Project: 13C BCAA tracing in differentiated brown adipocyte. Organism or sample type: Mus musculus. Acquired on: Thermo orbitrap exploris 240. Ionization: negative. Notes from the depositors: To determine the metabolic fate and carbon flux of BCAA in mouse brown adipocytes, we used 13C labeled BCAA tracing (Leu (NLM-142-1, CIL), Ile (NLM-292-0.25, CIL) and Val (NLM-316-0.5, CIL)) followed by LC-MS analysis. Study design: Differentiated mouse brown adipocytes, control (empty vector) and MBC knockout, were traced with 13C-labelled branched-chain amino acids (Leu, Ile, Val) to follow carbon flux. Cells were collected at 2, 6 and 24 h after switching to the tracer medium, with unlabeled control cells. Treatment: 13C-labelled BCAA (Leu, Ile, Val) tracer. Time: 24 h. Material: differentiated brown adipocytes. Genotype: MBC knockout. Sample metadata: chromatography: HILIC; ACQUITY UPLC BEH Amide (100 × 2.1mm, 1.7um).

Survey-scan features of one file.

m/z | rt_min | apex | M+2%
333.8853 | 1.26 | 1.4e5 | -
295.9914 | 1.26 | 1.3e5 | -
254.0980 | 1.26 | 1.2e5 | -
263.1290 | 1.26 | 9.8e4 | -
202.0514 | 1.28 | 8.9e5 | -
122.0611 | 1.28 | 8.1e5 | -
293.1761 | 1.28 | 7.2e5 | -
362.9903 | 1.28 | 2.1e5 | -
342.9932 | 1.28 | 1.7e5 | -
250.1167 | 1.28 | 1.7e5 | -
348.0197 | 1.28 | 1.6e5 | -
202.0426 | 1.28 | 1.4e5 | -
411.0434 | 1.28 | 9.6e4 | -
101.0357 | 1.29 | 2.1e5 | -
120.0661 | 1.29 | 1.3e5 | -
340.1179 | 1.29 | 1.1e5 | -
203.9625 | 1.29 | 9.4e4 | -
278.1221 | 1.31 | 7.7e5 | -
91.0586 | 1.31 | 7.2e5 | -
135.0807 | 1.31 | 3.6e5 | -
121.9441 | 1.31 | 2.6e5 | -
321.0054 | 1.31 | 2.5e5 | -
121.0611 | 1.31 | 2.3e5 | -
164.0565 | 1.31 | 2.1e5 | -
243.8995 | 1.31 | 1.6e5 | -
116.0354 | 1.31 | 1.6e5 | -
368.2019 | 1.31 | 1.4e5 | -
245.8948 | 1.31 | 1.0e5 | -
120.0688 | 1.31 | 8.4e4 | -
120.0699 | 1.31 | 6.7e4 | -
295.1149 | 1.32 | 4.6e5 | -
121.0632 | 1.32 | 4.0e5 | -
252.1010 | 1.32 | 2.9e5 | -
292.1406 | 1.32 | 2.7e5 | -
268.0960 | 1.32 | 2.6e5 | -
160.9744 | 1.32 | 2.4e5 | -
323.0025 | 1.32 | 2.0e5 | -
282.0833 | 1.32 | 2.0e5 | -
172.9579 | 1.32 | 1.8e5 | -
236.0275 | 1.32 | 1.7e5 | -
120.0643 | 1.32 | 1.4e5 | -
255.0644 | 1.32 | 1.3e5 | -
197.0432 | 1.32 | 1.3e5 | -
290.9691 | 1.32 | 1.2e5 | -
274.0757 | 1.32 | 1.1e5 | -
328.9783 | 1.32 | 1.0e5 | -
130.9573 | 1.32 | 8.6e4 | -
132.0304 | 1.32 | 6.8e4 | -
211.0588 | 1.34 | 2.3e5 | -
287.1210 | 1.34 | 2.1e5 | -
336.9892 | 1.34 | 1.3e5 | -
294.0961 | 1.34 | 1.3e5 | -
309.1152 | 1.34 | 1.2e5 | -
183.0662 | 1.34 | 1.1e5 | -
299.1446 | 1.35 | 3.6e5 | -
340.9960 | 1.35 | 3.4e5 | -
201.0347 | 1.35 | 3.0e5 | -
193.0343 | 1.35 | 2.7e5 | -
164.0023 | 1.35 | 2.0e5 | -
202.1022 | 1.35 | 1.7e5 | -
279.1088 | 1.35 | 1.5e5 | -
374.8798 | 1.35 | 1.1e5 | -
361.2435 | 1.35 | 1.1e5 | -
214.0335 | 1.35 | 1.1e5 | -
120.0463 | 1.35 | 1.0e5 | -
213.0155 | 1.35 | 7.7e4 | -
217.0790 | 1.37 | 9.5e5 | -
220.0536 | 1.37 | 6.0e5 | -
293.1411 | 1.37 | 4.8e5 | -
135.0814 | 1.37 | 3.6e5 | -
79.9573 | 1.37 | 2.4e5 | -
129.0589 | 1.37 | 2.1e5 | -
272.1020 | 1.37 | 1.5e5 | -
201.9064 | 1.37 | 1.1e5 | -
287.0735 | 1.37 | 9.6e4 | -
279.1451 | 1.37 | 9.3e4 | -
338.9854 | 1.37 | 7.5e4 | -
199.0379 | 1.38 | 8.6e5 | -
119.9471 | 1.38 | 6.4e5 | -
221.0667 | 1.38 | 5.8e5 | -
224.0414 | 1.38 | 3.6e5 | -
159.0664 | 1.38 | 1.6e5 | -
273.1055 | 1.38 | 1.2e5 | -
325.1256 | 1.38 | 1.2e5 | -
311.1690 | 1.38 | 8.2e4 | -
135.0953 | 1.38 | 7.9e4 | -
325.1844 | 1.38 | 7.8e4 | -
126.9051 | 1.38 | 7.4e4 | -
163.0612 | 1.40 | 5.7e5 | -
297.1290 | 1.40 | 3.5e5 | -
206.9615 | 1.40 | 3.4e5 | -
145.0507 | 1.40 | 1.8e5 | -
178.0157 | 1.40 | 1.8e5 | -
120.0481 | 1.40 | 1.5e5 | -
267.0907 | 1.40 | 1.2e5 | -
118.0147 | 1.40 | 7.1e4 | -
197.0223 | 1.41 | 5.6e5 | -
158.9774 | 1.41 | 3.8e5 | -
113.9914 | 1.41 | 2.0e5 | -
233.0667 | 1.41 | 1.6e5 | -
